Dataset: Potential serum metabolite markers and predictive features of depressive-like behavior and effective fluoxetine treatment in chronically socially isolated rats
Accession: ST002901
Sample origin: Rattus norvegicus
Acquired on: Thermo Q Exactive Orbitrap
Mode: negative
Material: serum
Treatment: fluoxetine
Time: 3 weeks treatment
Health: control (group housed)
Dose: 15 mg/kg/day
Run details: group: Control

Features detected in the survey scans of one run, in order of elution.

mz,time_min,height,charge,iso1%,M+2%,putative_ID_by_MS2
636.7247,10.70,6.1e5,-,-,-,
89.0250,10.86,4.3e7,1,4,-,
206.1039,10.92,5.7e6,1,8,1,
146.0834,10.92,1.3e6,1,6,-,
75.0089,10.92,7.4e5,-,-,-,
89.0250,10.97,4.6e7,1,4,-,
135.0312,10.97,5.5e6,1,4,1,
91.0043,10.97,1.6e6,-,-,-,
187.1096,10.97,1.3e6,-,-,-,
166.0301,10.97,7.5e5,-,-,-,
103.0411,11.02,6.7e5,-,-,-,
269.0877,11.02,6.5e5,1,10,-,
165.0413,11.08,1.2e6,-,-,-,
75.0089,11.08,7.0e5,-,-,-,
124.0086,11.19,1.3e8,1,2,5,
191.9957,11.19,2.1e7,-,-,-,
259.9821,11.19,6.1e6,-,-,-,
198.0391,11.19,9.6e5,-,-,-,
112.9822,11.24,1.3e6,-,-,-,
102.9578,11.24,7.0e5,-,-,-,
112.9871,11.29,2.2e8,1,2,1,
316.9479,11.29,6.5e7,1,6,2,
248.9606,11.29,6.4e7,1,4,1,
384.9356,11.29,4.8e7,1,6,3,
180.9739,11.29,4.5e7,1,3,1,
452.9231,11.29,4.0e7,-,-,-,
186.0391,11.29,1.9e7,1,5,-,
118.0524,11.29,1.2e7,1,4,-,
322.0130,11.29,5.4e6,-,-,-,
390.0005,11.29,4.9e6,-,-,-,
254.0259,11.29,4.6e6,-,-,-,
457.9879,11.29,4.2e6,-,-,-,
525.9750,11.29,3.3e6,-,-,-,
157.0128,11.29,3.1e6,1,5,-,
593.9628,11.29,3.0e6,-,-,-,
661.9505,11.29,2.6e6,-,-,-,
454.9271,11.29,1.2e6,1,9,-,
693.4119,11.29,1.2e6,-,-,-,
156.0289,11.29,9.6e5,-,-,-,
746.3943,11.29,8.3e5,-,-,-,
712.3999,11.29,7.4e5,-,-,-,
191.0496,11.29,7.4e5,-,-,-,
729.9381,11.35,2.0e6,-,-,-,
91.0044,11.35,1.7e6,-,-,-,
727.4053,11.35,1.4e6,-,-,-,
761.4000,11.35,1.2e6,-,-,-,
795.3932,11.35,1.2e6,-,-,-,
659.4180,11.35,1.1e6,-,-,-,
466.9381,11.35,9.8e5,1,12,-,
398.9509,11.35,7.1e5,-,-,-,
767.9123,11.35,6.5e5,-,-,-,
198.0503,11.40,6.6e6,-,-,-,
173.0939,11.40,2.4e6,-,-,-,
469.9991,11.40,2.2e6,-,-,-,
88.0410,11.40,2.1e6,-,-,-,
537.9864,11.40,2.1e6,-,-,-,
241.0809,11.40,1.0e6,-,-,-,
733.4109,11.40,9.9e5,1,16,-,
534.9254,11.40,9.4e5,-,-,-,
330.9636,11.40,7.0e5,-,-,-,
520.9101,11.45,3.2e7,1,9,3,
588.8978,11.45,3.0e7,1,10,4,
656.8855,11.45,2.4e7,1,11,-,
724.8731,11.45,1.8e7,1,12,4,
792.8606,11.45,1.3e7,1,13,3,
622.8917,11.45,5.2e6,1,11,-,
860.8481,11.45,3.9e6,1,15,5,
453.9261,11.45,3.4e6,-,-,-,
65.4352,11.45,1.5e6,-,-,-,
602.9132,11.45,9.7e5,-,-,-,
80.5443,11.45,7.1e5,-,-,-,
670.9012,11.45,7.1e5,1,14,-,
765.8748,11.45,6.3e5,-,-,-,
690.8793,11.51,6.9e6,1,14,-,
758.8670,11.51,6.6e6,1,11,-,
826.8541,11.51,2.7e6,1,12,-,
725.3746,11.51,1.8e6,2,124,-,
657.3870,11.51,1.6e6,1,10,-,
691.3811,11.51,1.6e6,2,60,-,
793.3621,11.51,1.5e6,2,107,-,
112.9829,11.51,1.3e6,-,-,-,
623.3935,11.51,1.3e6,2,47,-,
72.9897,11.51,1.1e6,-,-,-,
827.3557,11.51,7.4e5,1,20,-,
697.8869,11.51,7.4e5,-,-,-,
554.9036,11.51,6.9e5,-,-,-,
738.8884,11.51,6.5e5,1,12,-,
731.8806,11.51,6.2e5,-,-,-,
91.0043,11.62,2.2e6,-,-,-,
759.3685,11.62,1.7e6,-,-,-,
146.0470,11.72,9.1e6,-,-,-,
236.0156,11.72,7.2e6,-,-,-,
304.0026,11.72,4.2e6,-,-,-,
168.0287,11.72,3.8e6,-,-,-,
371.9900,11.72,3.6e6,-,-,-,
214.0339,11.72,3.1e6,-,-,-,
439.9775,11.72,2.6e6,-,-,-,
507.9646,11.72,2.4e6,-,-,-,
575.9525,11.72,2.2e6,-,-,-,
643.9402,11.72,1.9e6,-,-,-,
711.9279,11.72,1.3e6,-,-,-,
128.0366,11.72,1.1e6,-,-,-,
718.4002,11.72,8.1e5,-,-,-,
684.4068,11.72,6.7e5,-,-,-,
242.0295,11.72,6.4e5,-,-,-,
399.0008,11.78,8.8e5,-,-,-,
225.0621,11.94,7.7e6,1,7,1,
417.0115,11.94,5.4e6,1,10,-,
484.9988,11.94,3.9e6,-,-,-,
620.9742,11.94,2.0e6,-,-,-,
189.0888,11.94,6.3e5,-,-,-,
145.0630,12.00,2.1e8,1,6,1,C5H9N2O3-
213.0499,12.00,5.8e7,1,6,1,
89.0250,12.00,4.3e7,-,-,-,
313.1130,12.00,2.9e7,-,-,-,
127.0526,12.00,1.6e7,1,7,3,
281.0366,12.00,1.3e7,1,6,-,
128.0366,12.00,8.9e6,1,5,-,
349.0241,12.00,7.1e6,1,9,-,
87.0093,12.00,1.7e6,-,-,-,
146.0601,12.00,1.6e6,-,-,-,
257.0757,12.00,1.4e6,-,-,-,
203.0214,12.00,6.7e5,-,-,-,
101.0254,12.00,6.7e5,1,9,-,
164.0397,12.10,4.3e6,-,-,-,
104.0360,12.10,2.2e6,-,-,-,
232.0264,12.10,1.5e6,-,-,-,
91.0043,12.16,2.6e6,-,-,-,
199.0343,12.16,2.4e6,1,6,-,
193.0359,12.16,9.3e5,1,8,-,
131.0474,12.21,3.2e7,1,2,1,
172.0237,12.21,7.4e6,1,4,-,
231.0600,12.21,6.6e6,-,-,-,
195.0516,12.21,4.2e6,1,6,-,C6H11O7-
74.0248,12.21,4.2e6,-,-,-,
258.0705,12.21,3.5e6,-,-,-,
108.0436,12.21,2.8e6,-,-,-,
113.0370,12.21,2.7e6,-,-,-,
105.0397,12.21,2.5e6,-,-,-,
188.1047,12.21,2.2e6,-,-,-,
135.0311,12.21,1.8e6,1,4,-,
114.0209,12.21,1.3e6,-,-,-,
165.0412,12.21,9.6e5,1,5,-,
148.0626,12.21,8.6e5,-,-,-,
145.0993,12.21,8.1e5,-,-,-,
91.0043,12.27,1.8e6,-,-,-,
132.0314,12.32,3.1e6,1,4,1,
137.0418,12.32,1.2e6,-,-,-,
92.0351,12.32,8.0e5,-,-,-,
203.0680,12.65,3.7e6,1,8,-,
185.0574,12.65,1.3e6,1,6,-,
128.0366,12.65,7.7e5,1,6,-,
131.0838,12.76,5.0e7,1,5,-,
89.0250,12.76,3.9e7,1,3,-,
174.0892,12.76,3.8e7,1,7,1,
349.1840,12.76,4.2e6,-,-,-,
242.0762,12.76,2.3e6,1,6,-,
371.1658,12.76,1.3e6,-,-,-,
91.0043,12.82,1.8e6,-,-,-,
92.0351,12.82,8.4e5,-,-,-,
89.0250,12.87,3.6e7,1,4,-,
103.0411,12.93,6.3e5,-,-,-,
87.0094,12.98,1.3e6,-,-,-,
274.1045,13.04,3.7e6,1,10,-,
214.0492,13.04,2.6e6,1,5,-,C5H13NO6P-
92.0351,13.04,8.9e5,-,-,-,
90.0284,13.09,1.2e6,-,-,-,
233.0781,13.09,6.4e5,1,9,-,C8H13N2O6-
90.0284,13.26,1.2e6,-,-,-,
87.0094,13.31,1.2e6,-,-,-,
253.0502,13.37,3.2e6,1,7,4,
235.9264,13.43,6.7e5,-,-,-,
89.0250,13.54,3.6e7,-,-,-,
630.8030,13.60,2.8e6,2,64,-,
775.3618,13.65,6.7e5,2,88,-,
90.0284,13.71,1.2e6,-,-,-,
89.0250,13.88,3.5e7,1,3,-,
91.0043,13.88,1.8e6,-,-,-,
92.0351,13.88,9.3e5,-,-,-,
302.1011,13.99,7.9e6,1,9,2,C9H21NO8P-
242.0803,13.99,2.7e6,1,7,1,C7H17NO6P-
87.0094,13.99,1.3e6,-,-,-,
158.9795,14.27,9.0e5,-,-,-,
92.0351,14.38,9.1e5,-,-,-,
89.0250,14.43,3.5e7,-,-,-,
91.0043,14.43,1.9e6,-,-,-,
89.0250,14.54,3.4e7,-,-,-,
61.9883,14.60,6.6e5,-,-,-,
90.0284,14.82,1.1e6,-,-,-,
158.9796,14.87,1.9e6,1,13,14,
90.0283,14.92,1.0e6,-,-,-,
61.9883,14.98,6.1e5,-,-,-,
91.0043,15.03,1.7e6,-,-,-,
61.9882,15.14,6.1e5,-,-,-,
87.0094,15.20,1.2e6,-,-,-,
89.0250,15.31,3.3e7,-,-,-,
186.1256,15.36,1.1e6,1,9,-,
92.0351,15.36,9.2e5,-,-,-,
91.0043,15.75,2.2e6,-,-,-,
96.9609,15.80,1.2e6,-,-,-,
